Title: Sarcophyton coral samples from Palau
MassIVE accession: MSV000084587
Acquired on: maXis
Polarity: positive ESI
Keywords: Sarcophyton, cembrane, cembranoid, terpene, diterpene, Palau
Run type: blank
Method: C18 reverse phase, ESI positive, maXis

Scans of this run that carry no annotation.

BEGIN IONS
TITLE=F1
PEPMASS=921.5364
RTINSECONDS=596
305.9669 251
625.2245 999
626.2239 603
627.2197 494
628.2230 147
643.2332 446
644.2352 154
645.2301 215
903.5218 106
904.5228 88
905.5304 94
918.5446 167
919.5500 108
921.5330 166
END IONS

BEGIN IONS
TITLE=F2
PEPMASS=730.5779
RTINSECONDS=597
161.1064 181
184.0514 439
243.1946 236
257.2108 164
313.2622 229
321.3044 999
322.3051 264
325.2629 591
349.1855 198
383.3568 689
384.3645 319
406.2992 251
727.5917 299
728.6075 947
END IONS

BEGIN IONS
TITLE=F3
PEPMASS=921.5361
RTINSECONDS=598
305.9682 158
625.2216 999
626.2246 380
627.2227 357
628.2201 82
642.2212 81
643.2336 334
644.2325 154
645.2361 155
903.5260 97
904.5257 78
918.5392 124
919.5463 137
921.5446 166
END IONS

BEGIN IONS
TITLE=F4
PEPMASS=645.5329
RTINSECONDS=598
121.0709 109
262.2404 124
264.2524 527
265.2568 197
280.2481 318
281.2511 144
500.4788 412
502.4965 572
503.4976 290
504.5048 118
518.4888 360
519.4913 194
520.5041 999
521.5115 317
END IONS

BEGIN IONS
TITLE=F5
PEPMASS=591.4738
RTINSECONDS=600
93.0360 34
184.8690 23
216.9044 29
307.1569 22
307.1877 47
308.1979 31
310.2986 26
327.3257 32
331.2491 25
355.1814 29
588.5443 150
589.3935 46
589.5473 55
591.4742 999
END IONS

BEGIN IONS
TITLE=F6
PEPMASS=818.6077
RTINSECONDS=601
146.9551 293
184.0518 240
224.1788 44
613.5569 192
614.5562 81
635.5361 271
636.5439 137
757.5117 46
759.5336 999
760.5365 565
761.5410 141
815.6204 175
816.6312 105
818.6047 750
END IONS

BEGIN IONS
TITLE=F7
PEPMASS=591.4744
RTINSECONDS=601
107.0550 22
135.0890 23
163.0880 31
257.2094 21
307.1897 56
308.1971 28
309.1260 21
310.2979 70
325.2042 37
327.3296 25
588.5482 213
589.4255 39
589.5453 53
591.4733 999
END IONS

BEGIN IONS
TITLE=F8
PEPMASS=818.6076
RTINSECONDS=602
86.0592 41
146.9554 239
184.0504 278
613.5497 113
614.5621 53
635.5367 226
636.5399 189
637.5367 42
759.5339 999
760.5364 576
761.5352 131
815.6232 97
816.6390 102
818.6085 621
END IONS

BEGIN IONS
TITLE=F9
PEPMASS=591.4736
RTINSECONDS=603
119.0559 19
131.0569 31
159.0903 28
171.0953 25
173.1100 31
184.8629 28
274.2378 32
280.2545 42
284.7998 43
307.1922 36
588.5464 153
589.4312 27
589.5507 32
591.4742 999
END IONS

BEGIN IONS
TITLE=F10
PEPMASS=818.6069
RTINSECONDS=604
146.9552 310
184.0512 220
613.5493 82
614.5610 67
635.5381 300
636.5413 172
637.5502 74
759.5331 999
760.5359 453
761.5392 169
815.6282 211
816.6117 80
816.6652 91
818.6089 725
END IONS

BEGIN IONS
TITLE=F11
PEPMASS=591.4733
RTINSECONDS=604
105.0387 24
107.0544 21
131.0571 27
145.0737 18
147.0901 23
171.0937 32
173.1090 17
199.1269 17
307.1893 83
310.2936 54
588.5506 130
589.4415 39
589.5496 48
591.4744 999
END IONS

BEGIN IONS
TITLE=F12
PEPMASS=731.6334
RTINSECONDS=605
135.0897 160
147.0904 185
161.1084 213
175.1226 134
184.0495 142
257.2079 119
321.3030 732
325.2639 316
383.3571 999
384.3623 287
728.0189 125
728.6048 501
729.5983 439
731.6368 134
END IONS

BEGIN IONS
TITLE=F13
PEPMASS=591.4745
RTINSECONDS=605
105.0380 24
107.0522 19
133.0751 23
149.0664 31
284.8036 30
307.1900 65
310.2993 37
325.2053 26
327.3266 24
588.5477 88
589.3997 20
589.4421 19
589.5518 34
591.4731 999
END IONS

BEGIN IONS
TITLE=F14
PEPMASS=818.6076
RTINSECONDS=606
146.9557 265
184.0502 209
613.5569 141
614.5598 109
635.5354 288
636.5396 196
637.5483 77
759.5328 999
760.5357 688
761.5430 170
814.6240 63
815.6264 227
816.6531 61
818.6082 831
END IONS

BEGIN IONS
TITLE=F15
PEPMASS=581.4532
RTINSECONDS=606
93.0368 41
107.0533 125
133.0736 87
145.0756 48
159.0931 64
173.1090 67
211.1284 47
267.1932 77
282.2647 56
325.2019 999
326.2092 249
578.4473 58
579.4415 79
581.4538 620
END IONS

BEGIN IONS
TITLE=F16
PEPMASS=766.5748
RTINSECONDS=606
146.9562 404
163.9829 173
184.0507 999
561.5275 228
583.5051 196
705.4787 123
707.5025 767
708.5017 282
709.5148 228
710.5159 105
763.5716 116
764.5601 159
764.6599 106
766.5753 570
END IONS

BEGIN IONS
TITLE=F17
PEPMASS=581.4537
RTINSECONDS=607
95.0508 38
107.0532 182
108.0563 39
133.0731 51
147.0930 43
159.0908 55
173.1088 46
211.1257 37
267.1946 80
325.2025 999
326.2043 258
578.4454 59
579.4362 103
581.4514 506
END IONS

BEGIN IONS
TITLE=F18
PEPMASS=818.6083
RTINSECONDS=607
86.0620 89
146.9546 202
184.0505 327
613.5501 114
635.5346 283
636.5457 220
759.5324 999
760.5363 641
761.5402 140
814.6251 102
815.6335 173
816.6172 63
816.6674 67
818.6060 671
END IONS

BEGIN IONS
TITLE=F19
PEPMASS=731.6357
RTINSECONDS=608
85.0662 120
135.0893 139
147.0903 184
149.1075 198
161.1060 304
175.1258 150
184.0523 261
321.3050 690
322.3105 125
325.2622 186
383.3589 999
384.3618 387
728.6011 609
729.5883 368
END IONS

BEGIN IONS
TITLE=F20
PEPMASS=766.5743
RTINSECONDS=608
146.9565 459
184.0508 999
371.2473 142
383.3605 167
561.5214 238
583.4992 162
705.4834 230
706.4866 145
707.5037 908
708.5048 549
709.5153 362
764.5733 243
764.6475 169
766.5716 634
END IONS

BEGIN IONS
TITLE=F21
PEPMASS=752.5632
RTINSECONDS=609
163.9830 175
184.0497 141
203.1574 124
294.3016 108
307.2854 153
321.3033 277
361.2643 999
362.2659 224
392.2830 201
393.2851 105
611.5391 155
709.5132 154
750.5182 112
752.5604 179
END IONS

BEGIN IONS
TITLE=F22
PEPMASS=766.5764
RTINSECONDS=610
86.0618 135
146.9554 520
184.0511 999
185.0561 123
561.5234 127
583.5100 100
584.5024 120
705.4869 154
707.5001 810
708.5056 276
709.5148 333
764.5757 160
764.6489 125
766.5778 376
END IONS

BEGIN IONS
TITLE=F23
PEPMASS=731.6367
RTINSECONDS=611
135.0897 179
147.0898 232
149.1054 158
161.1085 268
163.1245 107
175.1252 190
321.3011 356
322.3065 131
325.2626 137
381.3451 122
383.3599 999
384.3624 382
728.6030 442
729.6053 239
END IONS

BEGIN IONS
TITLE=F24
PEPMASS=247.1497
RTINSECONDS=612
83.0246 41
117.9271 44
124.0578 999
135.9393 83
148.0610 127
162.0713 45
163.0784 43
END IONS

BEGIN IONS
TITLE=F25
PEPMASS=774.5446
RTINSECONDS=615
120.9368 294
163.9847 646
184.0510 754
307.2879 262
371.2458 201
463.2160 300
633.5250 407
634.5331 132
731.5033 715
732.5058 502
771.6281 475
772.5666 177
772.6363 296
774.5433 999
END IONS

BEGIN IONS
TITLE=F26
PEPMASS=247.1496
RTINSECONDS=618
80.9118 48
83.0243 43
107.0300 61
116.9362 44
124.0578 999
125.0589 94
148.0606 275
149.0739 45
163.0498 54
165.0897 100
212.8591 43
END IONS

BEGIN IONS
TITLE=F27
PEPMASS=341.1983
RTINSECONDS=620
95.0536 69
107.0542 49
339.1788 153
341.1995 999
END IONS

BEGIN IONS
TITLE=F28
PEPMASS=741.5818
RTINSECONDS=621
135.0902 33
184.0502 999
315.1818 202
316.1863 55
331.1750 41
333.1924 139
334.1945 32
335.1721 207
359.2055 33
603.5389 44
739.5683 52
741.5806 719
END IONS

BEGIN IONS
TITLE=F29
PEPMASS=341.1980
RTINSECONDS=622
83.0496 63
93.0361 50
109.0329 77
164.0160 52
197.0562 46
339.1510 78
339.1832 190
341.1991 999
END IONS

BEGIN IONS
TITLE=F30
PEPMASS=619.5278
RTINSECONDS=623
290.9151 83
331.9435 88
351.9488 87
363.2776 368
364.2836 103
393.9616 170
415.9644 101
455.9837 210
475.9865 212
477.9836 352
540.0040 999
541.0063 83
558.0145 249
619.5273 579
END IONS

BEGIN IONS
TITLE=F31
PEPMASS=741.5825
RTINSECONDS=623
184.0516 999
185.0573 38
255.1924 31
315.1796 210
331.1764 51
333.1929 222
334.1968 66
335.1716 176
353.2943 40
603.5297 33
723.5758 66
738.5896 42
739.5583 102
741.5836 783
END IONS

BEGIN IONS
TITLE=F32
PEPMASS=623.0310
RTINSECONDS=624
351.9489 84
363.2759 222
364.2798 86
393.9625 176
413.9711 94
415.9690 90
455.9837 109
475.9893 158
477.9833 316
540.0037 803
558.0140 267
619.5252 298
620.5267 294
623.0314 999
END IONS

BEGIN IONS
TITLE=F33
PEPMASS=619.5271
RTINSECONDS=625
289.9312 43
331.9425 45
363.2784 424
364.2816 106
393.9629 158
413.9696 91
415.9670 107
455.9791 114
475.9904 132
477.9845 223
540.0026 631
541.0032 53
558.0158 227
619.5278 999
END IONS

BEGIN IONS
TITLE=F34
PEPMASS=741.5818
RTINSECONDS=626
184.0510 697
185.0554 45
315.1806 334
316.1856 77
331.1762 63
333.1942 239
334.1963 36
335.1738 59
353.2940 32
723.5696 57
738.5233 32
738.5726 30
739.5645 98
741.5815 999
END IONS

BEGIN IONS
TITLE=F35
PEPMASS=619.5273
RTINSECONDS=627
331.9409 116
351.9517 60
363.2781 491
364.2788 99
393.9625 155
413.9677 78
415.9659 68
455.9828 131
475.9901 126
477.9847 199
540.0047 502
541.0061 64
558.0160 207
619.5278 999
END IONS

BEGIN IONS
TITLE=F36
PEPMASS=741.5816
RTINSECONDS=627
109.0690 25
184.0509 708
185.0570 63
207.0411 24
247.1125 34
315.1803 277
316.1830 85
331.1749 41
333.1923 403
369.3395 25
723.5722 91
738.5431 40
739.5698 91
741.5820 999
END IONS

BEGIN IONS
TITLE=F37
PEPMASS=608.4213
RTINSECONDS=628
166.0727 23
222.9565 20
281.2810 19
296.3162 40
304.9713 17
340.3150 16
352.3875 42
579.5963 20
605.3047 17
605.4159 24
605.4923 16
606.3875 21
606.4596 22
608.4199 999
END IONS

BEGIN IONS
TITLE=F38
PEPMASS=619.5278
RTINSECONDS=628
289.9297 40
331.9401 77
351.9486 41
363.2786 471
364.2820 103
393.9623 98
413.9645 45
415.9647 85
455.9846 101
475.9895 109
477.9841 123
540.0021 410
558.0178 136
619.5273 999
END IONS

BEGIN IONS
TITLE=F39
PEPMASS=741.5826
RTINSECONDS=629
163.9853 31
184.0515 752
185.0576 33
187.1272 30
315.1836 344
316.1840 74
333.1941 240
334.1992 41
383.3545 31
695.5068 29
723.5676 67
738.5604 65
739.5739 117
741.5838 999
END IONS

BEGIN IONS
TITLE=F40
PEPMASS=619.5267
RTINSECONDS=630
331.9427 57
351.9484 45
363.2779 432
364.2785 90
393.9669 85
413.9697 69
415.9686 72
455.9811 63
475.9920 81
477.9850 160
540.0021 394
541.0068 36
558.0148 137
619.5258 999
END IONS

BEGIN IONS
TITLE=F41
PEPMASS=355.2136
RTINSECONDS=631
90.9411 56
184.8700 67
353.1442 74
355.2146 999
END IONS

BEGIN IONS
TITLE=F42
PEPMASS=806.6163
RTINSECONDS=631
128.1182 44
184.0492 154
196.0485 41
210.1642 54
226.9335 51
369.3427 50
737.5876 45
738.5769 72
741.5848 78
802.6245 149
803.6221 378
804.6285 159
804.6814 176
806.6138 999
END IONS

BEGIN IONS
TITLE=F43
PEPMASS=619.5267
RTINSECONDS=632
363.2775 416
364.2806 113
393.9605 105
413.9716 51
415.9591 53
455.9804 77
457.9767 42
475.9911 63
477.9849 103
540.0043 398
541.0075 30
558.0135 94
616.5818 45
619.5279 999
END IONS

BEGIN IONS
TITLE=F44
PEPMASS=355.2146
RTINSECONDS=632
90.9419 85
353.1399 54
353.2056 42
355.2157 999
END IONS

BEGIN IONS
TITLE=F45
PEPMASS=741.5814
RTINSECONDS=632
124.9730 31
149.1067 26
184.0509 540
185.0558 31
315.1803 372
316.1856 107
331.1789 43
333.1926 262
334.1977 33
723.5701 58
724.5648 35
738.5826 74
739.5587 89
741.5811 999
END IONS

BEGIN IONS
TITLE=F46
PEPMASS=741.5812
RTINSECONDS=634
182.0582 21
184.0513 404
185.0565 21
189.1405 23
315.1824 467
316.1856 72
333.1938 150
334.1943 24
375.2372 19
723.5632 61
724.5856 31
738.5617 49
739.5758 79
741.5836 999
END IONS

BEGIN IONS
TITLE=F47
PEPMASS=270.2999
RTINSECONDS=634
97.0685 99
102.0988 58
145.0782 61
184.1843 64
186.1991 474
187.2065 46
204.0412 38
226.2341 263
230.1189 50
268.2410 42
270.2994 999
END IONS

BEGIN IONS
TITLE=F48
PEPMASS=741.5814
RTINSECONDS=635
147.0893 23
184.0506 341
315.1815 370
316.1822 85
331.1797 29
333.1925 191
334.1960 32
369.3424 19
395.3587 34
723.5760 56
724.5790 31
738.5731 32
739.5610 43
741.5809 999
END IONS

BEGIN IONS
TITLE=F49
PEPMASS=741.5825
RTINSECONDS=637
146.9587 18
149.1066 24
182.0580 16
184.0510 285
315.1805 444
316.1853 43
331.1740 20
333.1925 125
334.1946 26
723.5717 71
724.5718 55
738.5726 19
739.5640 91
741.5822 999
END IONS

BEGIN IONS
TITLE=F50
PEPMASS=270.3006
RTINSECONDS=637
184.1847 27
186.1985 245
187.2019 26
226.2334 107
227.2393 27
230.1229 31
254.2334 57
268.2505 29
270.2999 999
END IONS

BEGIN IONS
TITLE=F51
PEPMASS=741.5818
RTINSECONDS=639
149.1076 20
184.0517 279
315.1813 494
316.1847 65
331.1837 24
333.1918 170
334.1917 32
376.2501 22
723.5743 65
724.5714 28
725.5809 22
738.5710 26
739.5743 88
741.5810 999
END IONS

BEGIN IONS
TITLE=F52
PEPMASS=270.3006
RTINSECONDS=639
96.0483 45
102.0938 38
123.0925 42
137.0654 51
184.1823 61
186.1996 420
187.2012 72
226.1972 50
226.2330 247
227.2346 47
230.1218 133
253.9604 40
254.2348 54
270.3001 999
END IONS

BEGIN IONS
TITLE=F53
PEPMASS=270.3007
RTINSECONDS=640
72.0424 27
102.0949 26
186.1993 263
187.2023 80
226.2334 134
227.2379 45
230.1209 38
270.2998 999
END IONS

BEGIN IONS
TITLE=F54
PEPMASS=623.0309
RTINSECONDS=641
331.9400 126
393.9605 207
413.9707 130
415.9648 219
455.9838 230
457.9775 91
475.9904 148
477.9854 336
540.0040 999
541.0060 117
558.0135 350
619.5239 185
620.5262 159
623.0331 959
END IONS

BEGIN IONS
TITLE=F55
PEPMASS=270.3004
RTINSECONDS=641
83.0483 36
97.0301 24
102.0953 63
136.0944 26
149.0419 33
184.1826 36
186.2000 338
226.2343 198
227.2353 56
230.1258 25
254.2304 39
268.2454 28
270.3007 999
END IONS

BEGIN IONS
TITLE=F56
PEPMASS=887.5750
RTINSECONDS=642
531.2381 116
559.2295 89
591.2603 999
592.2630 444
593.2664 62
608.2610 165
609.2697 421
610.2739 165
818.6126 102
819.6090 71
869.5567 115
870.5685 87
885.5530 65
887.5704 322
END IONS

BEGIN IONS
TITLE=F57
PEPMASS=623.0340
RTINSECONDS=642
289.9365 65
331.9413 71
351.9522 85
393.9611 163
413.9701 64
415.9665 134
455.9840 133
475.9843 104
477.9866 313
540.0065 859
558.0149 265
619.5267 87
620.5265 79
623.0303 999
END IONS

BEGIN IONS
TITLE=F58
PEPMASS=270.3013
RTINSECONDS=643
93.0360 24
107.0545 27
114.0980 40
158.1635 38
184.0709 25
186.1987 296
187.2023 129
226.1978 28
226.2362 148
254.2343 46
270.3007 999
END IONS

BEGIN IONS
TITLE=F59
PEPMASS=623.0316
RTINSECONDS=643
289.9255 62
331.9434 114
335.2443 58
349.9586 60
393.9643 114
413.9718 118
415.9635 93
455.9796 105
475.9889 160
477.9866 272
540.0056 732
558.0142 270
619.5208 61
623.0331 999
END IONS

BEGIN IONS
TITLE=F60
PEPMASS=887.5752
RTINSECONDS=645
531.2385 121
532.2430 50
549.2494 105
559.2339 99
591.2596 999
592.2632 420
593.2656 99
608.2607 189
609.2705 476
610.2740 211
611.2762 42
869.5651 147
870.5688 75
887.5750 287
END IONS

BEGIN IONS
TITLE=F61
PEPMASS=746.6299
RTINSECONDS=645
135.0893 37
147.0901 34
149.1067 46
182.0571 368
184.0512 593
334.1950 28
347.2451 50
361.2244 32
365.2584 75
369.3406 49
383.3533 57
743.5942 254
744.5961 201
746.6301 999
END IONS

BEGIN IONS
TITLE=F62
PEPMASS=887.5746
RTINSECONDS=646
531.2361 131
532.2402 40
549.2456 91
559.2339 79
560.2387 33
591.2590 999
592.2617 403
593.2645 83
608.2644 133
609.2693 479
610.2741 178
869.5672 107
870.5714 67
887.5711 288
END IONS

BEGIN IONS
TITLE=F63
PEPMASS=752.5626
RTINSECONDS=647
119.0549 130
121.0725 96
203.1598 125
269.2147 121
294.3037 117
307.2827 78
330.2635 80
361.2641 999
362.2674 311
392.2844 291
393.2893 119
611.5417 92
750.6362 89
752.5719 109
END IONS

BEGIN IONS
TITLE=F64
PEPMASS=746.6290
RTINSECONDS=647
97.0674 40
147.0891 50
182.0575 202
183.0580 43
184.0518 393
316.1906 28
341.2043 31
347.2601 31
349.2632 30
369.3401 37
383.3546 37
743.5868 245
744.5760 94
746.6283 999
END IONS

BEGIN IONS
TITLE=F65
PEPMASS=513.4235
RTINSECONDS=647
90.9406 60
256.2477 309
274.2541 55
283.2477 458
284.2534 82
325.1422 57
356.3767 250
510.5937 78
513.4246 999
END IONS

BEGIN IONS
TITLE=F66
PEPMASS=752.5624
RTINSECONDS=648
97.0320 64
121.0719 81
129.0283 62
203.1616 156
269.2117 65
294.3081 72
307.2888 96
308.2899 63
361.2650 999
362.2669 274
392.2824 252
611.5382 69
709.5129 76
750.6371 64
END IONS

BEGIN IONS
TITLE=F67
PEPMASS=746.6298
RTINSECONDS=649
119.0567 41
147.0911 85
161.1043 48
182.0554 281
184.0514 603
185.0531 59
243.1926 35
316.1851 52
369.3402 61
375.2407 68
383.3596 48
743.5861 251
744.5908 170
746.6314 999
END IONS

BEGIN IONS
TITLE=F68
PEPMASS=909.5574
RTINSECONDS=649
226.9313 51
537.2203 298
538.2290 120
555.2365 209
556.2343 50
581.2159 111
582.2166 148
587.2689 194
613.2435 266
614.2505 50
631.2510 999
632.2509 400
633.2523 56
909.5541 807
END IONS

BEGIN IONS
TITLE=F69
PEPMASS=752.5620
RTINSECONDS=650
91.0203 52
203.1611 121
294.2995 87
307.2859 160
321.3064 45
361.2635 999
362.2694 217
363.2753 51
371.2479 71
392.2848 275
393.2914 47
611.5410 98
612.5396 53
749.5958 49
END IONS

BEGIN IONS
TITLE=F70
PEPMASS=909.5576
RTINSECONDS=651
537.2212 282
538.2252 114
555.2333 244
556.2338 58
581.2154 171
582.2170 57
587.2607 127
588.2650 48
613.2435 207
614.2460 100
631.2530 999
632.2563 444
633.2571 125
909.5551 945
END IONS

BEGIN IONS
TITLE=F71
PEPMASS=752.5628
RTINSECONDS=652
131.0578 65
135.0893 130
147.0873 64
163.9829 62
203.1578 128
294.3015 91
307.2846 175
361.2634 999
362.2680 300
392.2849 247
393.2915 75
611.5348 105
749.6350 69
750.6320 69
END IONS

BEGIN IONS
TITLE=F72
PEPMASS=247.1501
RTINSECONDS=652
118.9345 54
124.0584 999
125.0591 49
135.9428 69
145.9419 76
148.0607 145
165.0904 120
176.0762 62
END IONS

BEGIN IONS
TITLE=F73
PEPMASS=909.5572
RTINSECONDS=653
537.2236 262
538.2257 102
555.2360 289
556.2408 131
581.2116 144
582.2191 69
587.2631 147
588.2639 73
613.2402 194
614.2471 100
631.2507 999
632.2556 440
633.2565 89
909.5536 877
END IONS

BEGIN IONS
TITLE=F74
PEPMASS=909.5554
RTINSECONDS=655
537.2249 267
538.2242 105
555.2343 225
556.2313 66
581.2155 157
582.2180 65
587.2624 139
588.2627 77
613.2424 195
614.2446 81
631.2537 999
632.2555 415
633.2614 61
909.5551 830
END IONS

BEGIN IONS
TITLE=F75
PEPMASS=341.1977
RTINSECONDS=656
97.0694 71
147.0535 70
296.3295 72
339.1400 61
339.1773 98
341.1971 999
END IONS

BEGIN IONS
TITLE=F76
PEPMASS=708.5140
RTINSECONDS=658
439.1953 127
440.2030 39
495.2619 770
496.2661 247
497.2696 46
551.3272 999
552.3302 332
553.3351 70
607.3903 868
608.3927 416
609.3998 84
663.4544 674
664.4565 350
665.4656 87
END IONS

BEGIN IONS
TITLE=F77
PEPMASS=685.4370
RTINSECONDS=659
682.6011 7
685.4368 999
END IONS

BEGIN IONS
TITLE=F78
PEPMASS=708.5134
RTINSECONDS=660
439.1979 131
440.1980 37
495.2621 769
496.2660 270
497.2689 38
551.3264 990
552.3302 376
553.3312 76
607.3906 999
608.3945 407
609.3994 92
663.4539 754
664.4571 371
665.4602 85
END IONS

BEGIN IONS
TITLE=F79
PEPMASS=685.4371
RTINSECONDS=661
685.4368 999
END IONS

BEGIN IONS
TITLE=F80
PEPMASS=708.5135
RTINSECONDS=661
439.1958 133
440.2013 35
495.2619 795
496.2658 261
497.2681 45
551.3267 999
552.3301 366
553.3323 62
607.3906 905
608.3934 410
609.3984 67
663.4539 701
664.4570 330
665.4598 87
END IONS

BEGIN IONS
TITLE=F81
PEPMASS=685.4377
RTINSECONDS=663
685.4373 999
END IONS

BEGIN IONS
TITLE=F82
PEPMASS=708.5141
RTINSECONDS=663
439.1964 160
440.1986 47
495.2626 898
496.2660 271
497.2710 48
551.3268 999
552.3306 377
553.3344 70
607.3909 918
608.3942 417
609.3971 72
663.4542 682
664.4575 300
665.4621 73
END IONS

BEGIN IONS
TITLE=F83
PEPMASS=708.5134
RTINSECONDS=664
439.1985 149
440.2012 80
495.2619 961
496.2646 289
497.2729 68
551.3270 999
552.3300 420
553.3331 92
607.3915 944
608.3937 482
609.4009 51
663.4553 692
664.4562 390
665.4618 95
END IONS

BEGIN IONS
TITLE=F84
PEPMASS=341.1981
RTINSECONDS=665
204.0365 50
205.9876 65
339.1836 207
341.1985 999
END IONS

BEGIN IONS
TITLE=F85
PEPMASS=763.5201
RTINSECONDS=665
97.0449 57
101.0389 999
102.0948 133
147.0903 57
158.9399 74
196.0742 251
359.2131 57
377.2236 68
383.3528 59
707.5023 127
760.6412 634
761.5687 59
761.6431 437
763.5287 68
END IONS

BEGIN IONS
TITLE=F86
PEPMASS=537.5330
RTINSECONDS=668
281.2811 151
282.2653 999
283.2682 190
299.2924 177
300.2990 33
END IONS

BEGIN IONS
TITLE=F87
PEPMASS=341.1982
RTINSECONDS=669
117.0408 55
204.0413 71
225.1459 57
339.1853 160
339.3325 74
341.2000 999
END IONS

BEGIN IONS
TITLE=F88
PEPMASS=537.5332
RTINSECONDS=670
281.2800 203
282.2656 999
283.2684 203
299.2927 152
300.2967 50
537.5315 33
END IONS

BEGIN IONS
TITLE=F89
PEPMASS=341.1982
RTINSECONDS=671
175.1241 41
205.9863 44
339.1853 147
339.3361 44
341.1972 999
END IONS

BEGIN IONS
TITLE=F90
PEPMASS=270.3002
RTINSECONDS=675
95.0510 19
100.0779 22
184.1846 53
186.1997 292
226.2334 134
227.2392 23
254.2294 25
270.3006 999
END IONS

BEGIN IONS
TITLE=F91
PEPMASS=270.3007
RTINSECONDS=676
102.0583 38
102.0968 47
184.1841 43
186.1992 301
187.2030 70
226.2346 96
227.2367 41
230.1235 43
231.1240 18
254.2315 84
268.2512 23
270.3000 999
END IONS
